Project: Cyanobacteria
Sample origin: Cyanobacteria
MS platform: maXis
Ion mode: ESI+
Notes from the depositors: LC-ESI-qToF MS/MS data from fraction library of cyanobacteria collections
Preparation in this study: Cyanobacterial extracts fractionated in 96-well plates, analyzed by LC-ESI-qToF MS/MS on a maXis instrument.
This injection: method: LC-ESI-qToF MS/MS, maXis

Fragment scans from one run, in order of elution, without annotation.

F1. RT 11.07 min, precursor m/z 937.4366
226.949 (74), 335.248 (29), 362.933 (21), 441.292 (22), 455.310 (100), 456.313 (25), 508.576 (23), 522.595 (83), 523.596 (22), 524.587 (24), 659.362 (25), 681.343 (46), 712.338 (21), 811.545 (22)

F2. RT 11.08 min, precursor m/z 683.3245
158.958 (40), 226.953 (100), 249.144 (47), 273.137 (41), 275.084 (40), 283.256 (45), 346.277 (43), 430.910 (51), 464.294 (41), 491.242 (48), 614.341 (43), 618.375 (43), 663.466 (60), 681.420 (79)

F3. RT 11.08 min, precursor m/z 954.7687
226.950 (5), 265.970 (3), 402.294 (4), 455.313 (10), 522.398 (3), 522.592 (100), 523.064 (5), 523.596 (64), 524.598 (12), 525.612 (4), 702.874 (3), 817.533 (8), 830.505 (4), 876.628 (4)

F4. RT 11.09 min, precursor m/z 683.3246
195.063 (45), 196.957 (52), 226.953 (55), 248.197 (45), 251.134 (41), 279.215 (42), 362.928 (45), 385.250 (52), 441.310 (49), 533.062 (38), 587.414 (43), 614.339 (50), 663.473 (51), 681.450 (100)

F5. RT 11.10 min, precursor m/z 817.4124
303.098 (15), 385.252 (11), 386.193 (14), 439.510 (13), 455.310 (29), 456.320 (18), 497.308 (12), 499.309 (11), 561.300 (19), 572.339 (13), 812.541 (12), 813.556 (39), 814.567 (20), 815.513 (100)

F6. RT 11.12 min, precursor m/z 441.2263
121.105 (4), 226.948 (4), 239.163 (4), 242.285 (4), 272.248 (4), 315.112 (4), 315.157 (8), 337.852 (4), 371.163 (8), 438.240 (12), 438.502 (100), 439.241 (10), 439.325 (5), 439.505 (57)

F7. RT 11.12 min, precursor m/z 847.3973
198.171 (58), 226.951 (79), 413.259 (89), 414.247 (53), 455.308 (72), 456.317 (53), 543.291 (73), 545.308 (79), 818.299 (52), 844.497 (57), 844.565 (100), 844.702 (62), 844.841 (63), 845.501 (53)

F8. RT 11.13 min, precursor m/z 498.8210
158.965 (10), 226.950 (35), 362.926 (4), 430.913 (5), 452.479 (7), 455.312 (100), 456.315 (35), 457.319 (11), 458.960 (5), 463.785 (4), 474.325 (4), 475.227 (4), 495.570 (4), 497.262 (5)

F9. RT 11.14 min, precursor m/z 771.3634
118.076 (19), 158.964 (22), 226.950 (100), 267.108 (20), 296.989 (19), 362.925 (26), 430.916 (38), 471.945 (21), 498.896 (93), 499.902 (27), 566.886 (29), 702.870 (20), 703.493 (22), 769.528 (23)

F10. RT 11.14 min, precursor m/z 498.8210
158.968 (15), 226.951 (44), 294.931 (8), 362.926 (20), 452.483 (11), 453.482 (9), 454.500 (9), 455.312 (100), 456.318 (79), 457.318 (16), 495.518 (10), 496.545 (8), 497.231 (8), 497.264 (8)

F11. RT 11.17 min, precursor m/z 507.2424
244.121 (37), 254.282 (67), 256.262 (61), 268.297 (55), 282.317 (85), 285.340 (37), 390.195 (40), 437.234 (100), 438.257 (40), 439.144 (51), 441.294 (87), 442.300 (38), 462.368 (39), 504.322 (48)

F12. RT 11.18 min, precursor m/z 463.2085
127.150 (26), 131.082 (26), 180.062 (27), 226.950 (100), 243.145 (26), 270.982 (30), 275.167 (43), 289.177 (26), 340.108 (29), 393.199 (29), 415.253 (31), 419.350 (49), 423.328 (27), 461.366 (28)

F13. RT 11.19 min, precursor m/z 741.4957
116.069 (13), 200.951 (8), 226.953 (15), 336.321 (8), 380.315 (100), 381.316 (31), 401.933 (8), 439.386 (35), 440.394 (17), 455.301 (8), 469.914 (8), 605.895 (9), 738.600 (12), 739.599 (10)

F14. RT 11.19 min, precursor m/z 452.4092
132.984 (62), 144.075 (78), 228.230 (100), 242.252 (60), 267.199 (63), 314.991 (55), 333.975 (54), 346.226 (57), 383.300 (59), 387.198 (62), 450.195 (71), 450.224 (93), 450.258 (63), 452.414 (54)

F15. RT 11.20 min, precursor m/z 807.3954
226.951 (8), 302.985 (5), 313.273 (9), 425.176 (8), 497.302 (5), 498.310 (6), 511.285 (6), 522.592 (8), 575.502 (6), 681.419 (100), 682.418 (27), 683.428 (9), 737.493 (5), 793.544 (6)

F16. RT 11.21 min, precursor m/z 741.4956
116.069 (10), 282.276 (7), 334.312 (6), 336.322 (7), 380.314 (100), 381.318 (31), 382.317 (9), 398.321 (7), 404.913 (7), 439.388 (18), 440.393 (7), 672.468 (7), 737.528 (6), 738.483 (8)

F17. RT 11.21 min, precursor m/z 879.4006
259.083 (18), 281.059 (18), 301.206 (17), 341.203 (16), 441.297 (20), 455.313 (22), 537.297 (46), 555.311 (27), 681.417 (92), 682.423 (41), 811.556 (100), 812.554 (43), 833.536 (40), 834.538 (21)

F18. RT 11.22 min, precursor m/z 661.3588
213.071 (33), 226.948 (43), 277.181 (28), 284.228 (32), 288.234 (28), 303.262 (30), 314.264 (29), 349.201 (100), 350.198 (42), 477.141 (32), 485.790 (30), 658.352 (68), 658.782 (34), 659.367 (41)

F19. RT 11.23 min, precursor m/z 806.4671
229.139 (5), 233.110 (4), 245.225 (4), 313.274 (13), 314.280 (4), 337.265 (4), 425.175 (10), 497.305 (11), 519.372 (4), 681.417 (100), 682.421 (15), 793.543 (8), 794.534 (4), 803.482 (5)

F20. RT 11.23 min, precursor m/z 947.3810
381.059 (11), 438.500 (13), 510.553 (12), 538.308 (13), 567.372 (10), 681.420 (56), 682.411 (36), 741.863 (12), 763.589 (12), 792.235 (10), 811.551 (100), 812.554 (51), 813.558 (22), 913.680 (10)

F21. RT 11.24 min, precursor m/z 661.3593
158.964 (35), 226.950 (36), 303.261 (42), 313.272 (38), 315.175 (30), 349.199 (100), 405.224 (65), 579.440 (47), 591.452 (33), 594.957 (33), 597.447 (59), 658.379 (50), 659.364 (31), 659.416 (38)

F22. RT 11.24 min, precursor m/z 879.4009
226.952 (17), 265.962 (15), 299.070 (38), 441.294 (13), 537.300 (36), 555.310 (18), 556.312 (14), 681.417 (100), 682.415 (43), 683.425 (15), 793.536 (14), 811.551 (89), 812.554 (35), 833.535 (30)

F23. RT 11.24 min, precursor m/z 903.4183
226.950 (41), 362.919 (19), 430.911 (17), 455.313 (66), 456.317 (32), 469.327 (100), 470.334 (32), 537.241 (14), 538.260 (14), 555.319 (17), 565.245 (25), 566.251 (17), 625.268 (47), 626.263 (16)

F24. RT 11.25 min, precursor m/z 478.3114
149.020 (85), 150.024 (79), 173.017 (63), 271.015 (63), 275.154 (70), 307.155 (66), 322.865 (64), 337.146 (63), 433.338 (84), 434.331 (77), 441.298 (71), 475.461 (100), 475.791 (64), 476.301 (66)

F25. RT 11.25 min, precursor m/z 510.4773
116.050 (12), 256.258 (16), 256.293 (12), 282.320 (17), 441.297 (16), 469.328 (39), 470.327 (44), 471.340 (13), 492.550 (15), 507.323 (34), 507.795 (32), 508.330 (24), 508.539 (100), 508.579 (64)

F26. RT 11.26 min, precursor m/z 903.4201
226.951 (38), 455.312 (100), 456.316 (36), 469.326 (70), 470.330 (26), 503.245 (13), 521.256 (12), 565.244 (16), 566.883 (12), 625.258 (22), 626.264 (12), 704.515 (12), 770.861 (11), 838.843 (11)

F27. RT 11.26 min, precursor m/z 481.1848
97.105 (17), 98.981 (17), 127.149 (26), 149.022 (20), 209.036 (25), 209.119 (16), 271.139 (17), 289.191 (21), 340.655 (17), 441.295 (100), 441.373 (17), 442.296 (24), 478.390 (16), 479.323 (16)

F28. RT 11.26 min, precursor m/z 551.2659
115.056 (8), 134.094 (9), 150.125 (9), 226.947 (10), 298.341 (13), 363.177 (11), 476.305 (11), 481.262 (21), 481.332 (8), 482.271 (11), 497.275 (100), 498.276 (31), 499.282 (11), 508.544 (14)

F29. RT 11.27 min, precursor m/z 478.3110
127.150 (28), 149.022 (25), 171.122 (26), 293.174 (25), 419.236 (26), 433.329 (50), 434.330 (43), 435.293 (30), 441.300 (100), 460.294 (32), 475.292 (41), 475.453 (38), 475.491 (29), 475.820 (28)

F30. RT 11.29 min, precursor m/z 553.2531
136.114 (12), 282.313 (14), 282.948 (7), 418.868 (8), 441.211 (20), 455.301 (8), 492.548 (16), 497.277 (100), 498.282 (38), 508.539 (27), 509.542 (16), 550.624 (56), 551.355 (75), 551.627 (31)
